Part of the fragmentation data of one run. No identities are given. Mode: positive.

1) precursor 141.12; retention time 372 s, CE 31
109.03 | 100 / 84.09 | 45 / 127.02 | 24 / 85.11 | 14 / 97.04 | 12

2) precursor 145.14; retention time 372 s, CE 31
85.14 | 100 / 127.06 | 49 / 86.09 | 6 / 103.09 | 5

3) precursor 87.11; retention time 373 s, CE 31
55.10 | 100 / 69.17 | 52 / 57.16 | 8

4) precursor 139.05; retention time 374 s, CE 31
121.05 | 100 / 107.04 | 62 / 139.07 | 12 / 124.98 | 11

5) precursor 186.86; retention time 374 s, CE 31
169.10 | 100 / 155.14 | 68 / 168.26 | 49 / 129.15 | 35 / 154.11 | 25 / 170.02 | 21 / 143.04 | 21 / 111.16 | 18 / 126.14 | 16 / 146.04 | 14 / 140.11 | 14 / 123.18 | 12 / 141.14 | 12 / 159.04 | 12

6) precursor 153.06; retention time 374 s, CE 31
121.13 | 100 / 138.99 | 19 / 134.97 | 8

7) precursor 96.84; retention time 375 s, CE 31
69.20 | 100 / 79.34 | 58 / 55.12 | 49 / 68.19 | 15 / 67.21 | 10

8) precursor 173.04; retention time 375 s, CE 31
140.94 | 100 / 140.18 | 6

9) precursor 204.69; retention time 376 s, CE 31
186.07 | 100 / 187.05 | 84 / 160.95 | 74 / 173.01 | 22 / 172.01 | 20 / 178.96 | 19 / 170.02 | 14 / 160.11 | 12 / 169.03 | 10 / 125.93 | 9 / 158.09 | 8 / 174.09 | 8 / 177.01 | 7 / 159.02 | 7

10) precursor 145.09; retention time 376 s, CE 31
127.08 | 100 / 85.08 | 35 / 99.08 | 22

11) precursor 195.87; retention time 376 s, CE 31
164.05 | 100

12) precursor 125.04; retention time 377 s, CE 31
107.05 | 100 / 93.06 | 11 / 124.99 | 9

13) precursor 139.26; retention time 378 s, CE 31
121.07 | 100 / 107.02 | 61 / 139.07 | 11 / 125.10 | 11

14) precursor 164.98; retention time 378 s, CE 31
133.01 | 100 / 131.99 | 92 / 133.98 | 57 / 117.99 | 22 / 149.91 | 5

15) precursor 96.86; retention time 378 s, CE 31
69.15 | 100 / 67.61 | 20 / 79.12 | 20 / 55.10 | 15 / 97.07 | 14

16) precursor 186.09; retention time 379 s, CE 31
153.88 | 100 / 110.08 | 32 / 167.08 | 25 / 168.10 | 16 / 169.05 | 10 / 126.11 | 6 / 140.12 | 6 / 171.85 | 5 / 157.07 | 5 / 170.03 | 4 / 139.08 | 4

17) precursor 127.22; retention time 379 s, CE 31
109.08 | 100 / 110.08 | 16 / 127.16 | 14 / 100.18 | 10 / 99.11 | 10 / 95.10 | 9 / 108.27 | 7 / 85.15 | 7 / 84.10 | 7 / 82.18 | 6 / 71.09 | 6

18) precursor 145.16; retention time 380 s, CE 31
127.01 | 100 / 85.11 | 36 / 99.06 | 22

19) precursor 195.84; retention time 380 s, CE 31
164.06 | 100

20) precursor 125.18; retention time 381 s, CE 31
107.04 | 100 / 93.04 | 10 / 124.98 | 9

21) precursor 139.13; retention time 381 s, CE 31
121.04 | 100 / 107.04 | 51 / 138.99 | 9 / 125.00 | 8

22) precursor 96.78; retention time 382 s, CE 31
69.13 | 100 / 79.12 | 69 / 68.16 | 15 / 97.17 | 13 / 67.28 | 12

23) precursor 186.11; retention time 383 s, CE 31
167.05 | 100 / 110.07 | 95 / 168.06 | 59 / 169.02 | 56 / 170.00 | 34 / 153.97 | 31 / 157.09 | 23 / 126.12 | 21 / 139.07 | 18 / 140.14 | 17 / 153.20 | 16 / 143.06 | 13 / 111.11 | 12 / 158.08 | 10

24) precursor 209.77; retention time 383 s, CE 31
177.93 | 100 / 162.98 | 16 / 191.12 | 13 / 167.07 | 13 / 192.05 | 12 / 139.00 | 12 / 163.99 | 9 / 176.91 | 9 / 182.03 | 8 / 179.96 | 8 / 181.26 | 6

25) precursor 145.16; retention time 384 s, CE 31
127.05 | 100 / 85.11 | 47 / 99.09 | 21

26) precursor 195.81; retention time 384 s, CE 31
163.94 | 100

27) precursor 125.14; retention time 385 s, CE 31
107.03 | 100 / 93.12 | 10 / 124.98 | 10

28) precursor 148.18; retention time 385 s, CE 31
130.07 | 100 / 129.08 | 71 / 102.12 | 46 / 121.05 | 35 / 101.09 | 15 / 88.10 | 6

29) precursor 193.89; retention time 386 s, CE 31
162.02 | 100 / 149.00 | 21 / 175.02 | 15 / 146.95 | 12 / 176.07 | 10 / 165.04 | 8 / 161.09 | 8 / 166.13 | 7 / 148.02 | 5

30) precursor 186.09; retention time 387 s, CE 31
167.04 | 100 / 110.14 | 96 / 169.01 | 70 / 170.01 | 65 / 168.08 | 56 / 153.94 | 35 / 156.98 | 28 / 126.09 | 23 / 140.16 | 21 / 139.16 | 19 / 143.07 | 18 / 123.17 | 14 / 158.23 | 13 / 111.17 | 10

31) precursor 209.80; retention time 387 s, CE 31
178.02 | 100 / 163.00 | 15 / 177.06 | 9 / 192.10 | 8 / 167.07 | 8 / 164.01 | 7 / 191.08 | 6 / 139.18 | 6 / 182.07 | 5 / 179.98 | 4

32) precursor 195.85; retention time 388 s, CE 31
164.08 | 100

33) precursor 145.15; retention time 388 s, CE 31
127.04 | 100 / 85.12 | 37 / 99.14 | 25

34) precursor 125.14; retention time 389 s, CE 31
107.02 | 100 / 93.10 | 12 / 125.07 | 10

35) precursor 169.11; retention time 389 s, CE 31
151.09 | 100 / 141.08 | 63 / 137.03 | 42 / 123.18 | 17 / 150.20 | 15 / 152.06 | 8 / 107.20 | 7 / 140.08 | 7 / 109.13 | 6 / 126.19 | 5

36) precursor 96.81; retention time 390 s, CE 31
79.07 | 100 / 69.01 | 38 / 55.14 | 19 / 97.17 | 5

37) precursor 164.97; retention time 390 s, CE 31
132.97 | 100 / 131.99 | 88 / 134.00 | 50 / 118.00 | 22 / 149.87 | 5

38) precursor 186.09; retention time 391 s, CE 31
167.05 | 100 / 110.08 | 99 / 169.99 | 88 / 168.21 | 69 / 169.09 | 69 / 153.97 | 30 / 157.09 | 29 / 140.10 | 20 / 139.09 | 19 / 143.02 | 17 / 111.08 | 14 / 158.15 | 14 / 126.17 | 13 / 120.03 | 11

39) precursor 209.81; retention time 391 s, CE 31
177.88 | 100 / 163.00 | 15 / 164.01 | 7 / 192.07 | 7 / 167.06 | 6 / 139.11 | 6 / 191.12 | 5

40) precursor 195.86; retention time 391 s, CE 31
164.04 | 100

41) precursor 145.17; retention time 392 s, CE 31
127.04 | 100 / 85.11 | 35 / 99.10 | 25

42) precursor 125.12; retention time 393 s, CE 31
107.02 | 100 / 93.02 | 12 / 125.09 | 9

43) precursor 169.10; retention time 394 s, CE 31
151.09 | 100 / 141.13 | 56 / 137.08 | 27 / 123.20 | 20 / 150.23 | 13 / 140.23 | 10 / 152.19 | 9 / 107.16 | 7 / 109.12 | 5 / 125.02 | 5

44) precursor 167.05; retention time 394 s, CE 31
134.97 | 100 / 121.11 | 34 / 149.08 | 31 / 120.10 | 23 / 134.08 | 12 / 139.10 | 11 / 138.14 | 11 / 148.12 | 8 / 123.18 | 7 / 153.00 | 4 / 125.21 | 4

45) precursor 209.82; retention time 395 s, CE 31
177.91 | 100 / 163.01 | 17 / 163.98 | 9 / 139.06 | 6 / 167.10 | 6 / 191.12 | 5 / 192.06 | 5

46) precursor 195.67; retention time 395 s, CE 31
163.91 | 100

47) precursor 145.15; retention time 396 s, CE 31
127.03 | 100 / 85.15 | 36 / 99.11 | 25

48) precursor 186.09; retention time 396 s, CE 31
169.99 | 100 / 167.03 | 79 / 110.04 | 77 / 168.98 | 72 / 168.08 | 43 / 157.12 | 23 / 142.98 | 20 / 154.00 | 17 / 140.08 | 15 / 139.07 | 14 / 120.09 | 14 / 104.05 | 12 / 123.09 | 11 / 95.10 | 10

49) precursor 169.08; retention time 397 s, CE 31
151.12 | 100 / 141.11 | 70 / 136.98 | 26 / 150.35 | 19 / 123.15 | 14 / 152.10 | 9 / 140.16 | 8 / 107.17 | 7 / 109.24 | 6 / 122.38 | 5

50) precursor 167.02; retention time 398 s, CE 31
134.94 | 100 / 149.06 | 38 / 121.10 | 38 / 120.08 | 33 / 139.10 | 17 / 138.10 | 14 / 148.16 | 10 / 133.95 | 9 / 123.11 | 7 / 125.15 | 6 / 124.12 | 5 / 105.07 | 5 / 150.11 | 5 / 152.92 | 5

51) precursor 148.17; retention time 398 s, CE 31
130.06 | 100 / 129.05 | 52 / 102.09 | 50 / 121.06 | 34 / 101.11 | 11 / 88.08 | 7

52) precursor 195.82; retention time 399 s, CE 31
164.09 | 100

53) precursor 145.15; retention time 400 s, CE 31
127.04 | 100 / 85.10 | 34 / 99.10 | 25

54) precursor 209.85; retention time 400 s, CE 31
177.90 | 100 / 163.03 | 14 / 164.10 | 7 / 139.02 | 5 / 192.15 | 5 / 167.16 | 5

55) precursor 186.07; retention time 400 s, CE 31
170.01 | 100 / 167.07 | 82 / 110.08 | 74 / 169.01 | 51 / 168.07 | 40 / 157.07 | 19 / 143.01 | 17 / 139.15 | 15 / 140.17 | 12 / 104.13 | 12 / 120.01 | 12 / 153.95 | 11 / 123.23 | 11 / 95.04 | 10

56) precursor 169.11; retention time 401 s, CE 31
151.07 | 100 / 141.13 | 55 / 123.12 | 16 / 136.99 | 13 / 150.09 | 10 / 107.16 | 8 / 140.26 | 7 / 109.12 | 6 / 152.15 | 5

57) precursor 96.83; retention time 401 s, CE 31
79.10 | 100 / 69.16 | 7

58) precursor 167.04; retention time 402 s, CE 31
134.96 | 100 / 121.14 | 73 / 149.05 | 67 / 120.09 | 65 / 139.07 | 31 / 138.13 | 25 / 148.02 | 21 / 133.98 | 14 / 123.07 | 14 / 125.16 | 8 / 107.00 | 7 / 124.06 | 6 / 137.48 | 6 / 150.10 | 6

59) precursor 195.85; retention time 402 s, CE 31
163.96 | 100

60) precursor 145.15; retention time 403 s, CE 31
127.02 | 100 / 85.11 | 35 / 99.05 | 26

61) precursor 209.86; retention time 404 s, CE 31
177.96 | 100 / 163.01 | 13 / 163.97 | 9 / 139.16 | 5 / 167.09 | 5 / 192.10 | 4 / 191.11 | 4

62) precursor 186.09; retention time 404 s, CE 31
169.98 | 100 / 167.07 | 68 / 110.08 | 62 / 169.07 | 49 / 168.22 | 49 / 157.05 | 19 / 142.95 | 16 / 139.10 | 14 / 119.98 | 14 / 140.12 | 12 / 104.06 | 11 / 123.15 | 10 / 95.10 | 9 / 153.96 | 9

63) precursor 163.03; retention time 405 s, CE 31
131.95 | 100 / 107.08 | 73 / 133.94 | 61 / 145.04 | 30 / 131.00 | 21 / 117.99 | 20 / 89.13 | 20 / 117.10 | 19 / 129.98 | 14 / 144.05 | 8 / 119.02 | 8 / 135.05 | 7 / 150.02 | 5 / 101.06 | 5

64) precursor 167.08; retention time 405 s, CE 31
149.11 | 100 / 134.97 | 92 / 121.08 | 85 / 120.08 | 77 / 139.14 | 30 / 148.14 | 27 / 138.12 | 21 / 150.03 | 14 / 123.11 | 13 / 107.21 | 13 / 125.05 | 12 / 133.98 | 11 / 124.05 | 9 / 105.11 | 8

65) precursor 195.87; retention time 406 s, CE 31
164.00 | 100 / 163.17 | 6 / 178.05 | 4

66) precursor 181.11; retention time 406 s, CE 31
148.97 | 100 / 134.15 | 89 / 133.16 | 52 / 135.13 | 22 / 163.06 | 17 / 152.11 | 13 / 162.06 | 8

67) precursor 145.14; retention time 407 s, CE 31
127.03 | 100 / 85.12 | 41 / 99.17 | 25

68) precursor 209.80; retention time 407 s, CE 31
177.91 | 100 / 163.01 | 18 / 164.00 | 8 / 167.12 | 7 / 192.15 | 6 / 139.07 | 6 / 191.09 | 5 / 182.03 | 5

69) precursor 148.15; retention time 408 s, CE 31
130.06 | 100 / 102.10 | 46 / 129.11 | 46 / 120.98 | 25 / 101.12 | 12 / 88.17 | 5 / 131.13 | 5

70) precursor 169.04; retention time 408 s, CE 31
151.08 | 100 / 141.11 | 60 / 150.20 | 16 / 123.11 | 13 / 140.20 | 9 / 109.17 | 7 / 107.14 | 7 / 137.05 | 7 / 152.15 | 6

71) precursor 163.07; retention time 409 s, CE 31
131.97 | 100 / 107.06 | 84 / 133.96 | 73 / 145.03 | 31 / 117.11 | 28 / 89.08 | 25 / 131.18 | 24 / 118.00 | 23 / 119.06 | 11 / 129.96 | 11 / 144.12 | 10 / 135.01 | 9 / 146.00 | 8 / 147.13 | 6

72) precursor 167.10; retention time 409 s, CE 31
149.04 | 100 / 121.11 | 88 / 120.10 | 85 / 135.03 | 51 / 139.14 | 36 / 138.09 | 29 / 150.14 | 19 / 148.07 | 18 / 123.11 | 17 / 125.12 | 9 / 124.14 | 9 / 136.02 | 9 / 107.15 | 7 / 140.08 | 6

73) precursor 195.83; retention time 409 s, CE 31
163.95 | 100 / 178.06 | 8 / 177.08 | 5

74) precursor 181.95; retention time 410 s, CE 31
134.15 | 100 / 133.14 | 49 / 135.12 | 41 / 149.00 | 20 / 164.03 | 12 / 154.07 | 12 / 163.15 | 10 / 136.19 | 6 / 162.05 | 4 / 153.04 | 4

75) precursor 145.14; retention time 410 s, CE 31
127.02 | 100 / 85.14 | 39 / 99.10 | 23

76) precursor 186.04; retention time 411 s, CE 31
170.03 | 100 / 167.08 | 62 / 110.16 | 56 / 169.12 | 49 / 168.19 | 47 / 157.07 | 19 / 139.16 | 15 / 120.05 | 15 / 143.05 | 15 / 140.15 | 14 / 104.02 | 11 / 123.16 | 9 / 95.11 | 8 / 126.06 | 8

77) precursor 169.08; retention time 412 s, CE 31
151.09 | 100 / 141.13 | 66 / 123.22 | 16 / 150.14 | 13 / 140.23 | 10 / 109.17 | 8 / 107.14 | 8 / 152.06 | 7

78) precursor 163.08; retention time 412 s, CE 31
107.07 | 100 / 131.94 | 91 / 133.96 | 55 / 145.05 | 36 / 89.15 | 31 / 117.10 | 27 / 118.08 | 21 / 145.98 | 17 / 131.02 | 15 / 144.08 | 12 / 119.01 | 11 / 129.94 | 11 / 135.02 | 9 / 101.13 | 7

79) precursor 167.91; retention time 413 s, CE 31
149.99 | 100 / 149.09 | 38 / 121.09 | 38 / 139.04 | 21 / 140.18 | 21 / 151.15 | 18 / 122.08 | 15 / 135.00 | 13 / 123.07 | 12 / 126.19 | 7 / 136.08 | 6 / 107.18 | 5 / 125.19 | 5 / 124.18 | 4

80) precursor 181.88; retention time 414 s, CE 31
134.13 | 100 / 133.16 | 53 / 135.11 | 41 / 149.00 | 18 / 164.01 | 16 / 154.09 | 12 / 163.11 | 11 / 136.11 | 7 / 153.07 | 4

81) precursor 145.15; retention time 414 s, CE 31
127.04 | 100 / 85.12 | 42 / 99.10 | 26

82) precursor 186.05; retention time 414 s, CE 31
170.00 | 100 / 167.08 | 63 / 110.09 | 52 / 169.07 | 36 / 168.20 | 34 / 142.89 | 20 / 157.04 | 18 / 139.09 | 16 / 120.11 | 13 / 104.08 | 10 / 140.12 | 9 / 95.11 | 9 / 123.17 | 7 / 151.16 | 7

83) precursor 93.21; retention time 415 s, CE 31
75.10 | 100 / 57.15 | 10

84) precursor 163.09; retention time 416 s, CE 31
107.04 | 100 / 132.08 | 65 / 133.94 | 40 / 145.01 | 36 / 117.09 | 33 / 89.13 | 28 / 146.03 | 26 / 131.15 | 15 / 117.98 | 15 / 119.00 | 14 / 144.02 | 14 / 135.02 | 9 / 101.11 | 6 / 147.06 | 6

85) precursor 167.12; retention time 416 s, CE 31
121.16 | 100 / 120.09 | 95 / 149.07 | 86 / 139.14 | 40 / 138.10 | 39 / 148.26 | 34 / 150.15 | 20 / 123.10 | 18 / 125.17 | 15 / 124.11 | 12 / 135.02 | 12 / 105.15 | 9 / 140.19 | 7 / 106.99 | 7

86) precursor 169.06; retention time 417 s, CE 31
151.09 | 100 / 141.11 | 62 / 123.13 | 16 / 150.24 | 14 / 140.15 | 8 / 107.09 | 7 / 109.21 | 7 / 152.16 | 5

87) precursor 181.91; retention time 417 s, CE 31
134.16 | 100 / 133.16 | 50 / 135.13 | 40 / 164.00 | 22 / 163.16 | 12 / 154.18 | 11 / 149.00 | 8 / 136.13 | 6 / 153.08 | 4

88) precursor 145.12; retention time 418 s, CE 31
127.05 | 100 / 85.07 | 42 / 99.09 | 25

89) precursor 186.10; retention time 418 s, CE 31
169.99 | 100 / 167.07 | 56 / 169.05 | 47 / 110.10 | 46 / 168.13 | 33 / 143.08 | 17 / 157.09 | 14 / 139.09 | 12 / 120.08 | 11 / 104.12 | 10 / 140.10 | 9 / 95.03 | 8 / 158.10 | 8 / 151.13 | 7

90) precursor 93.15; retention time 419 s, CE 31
75.13 | 100 / 57.20 | 9

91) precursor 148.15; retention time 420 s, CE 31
130.07 | 100 / 102.11 | 45 / 129.07 | 44 / 101.10 | 11 / 121.05 | 8 / 88.14 | 5

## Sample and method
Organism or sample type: Rattus norvegicus
Mass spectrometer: Thermo Q Exactive Orbitrap
Study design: Study of cerebral metabolite pools in rat brain after acute cocaine injection and after withdrawal following repeated cocaine, compared with controls.
Sample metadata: material: brain tissue; method: positive mode, reversed phase C18-PFP; chromatography: Reversed phase; ACE Excel 2 C18-PFP (100 x 2.1mm, 2um)
Project: Cocaine administration and withdrawal
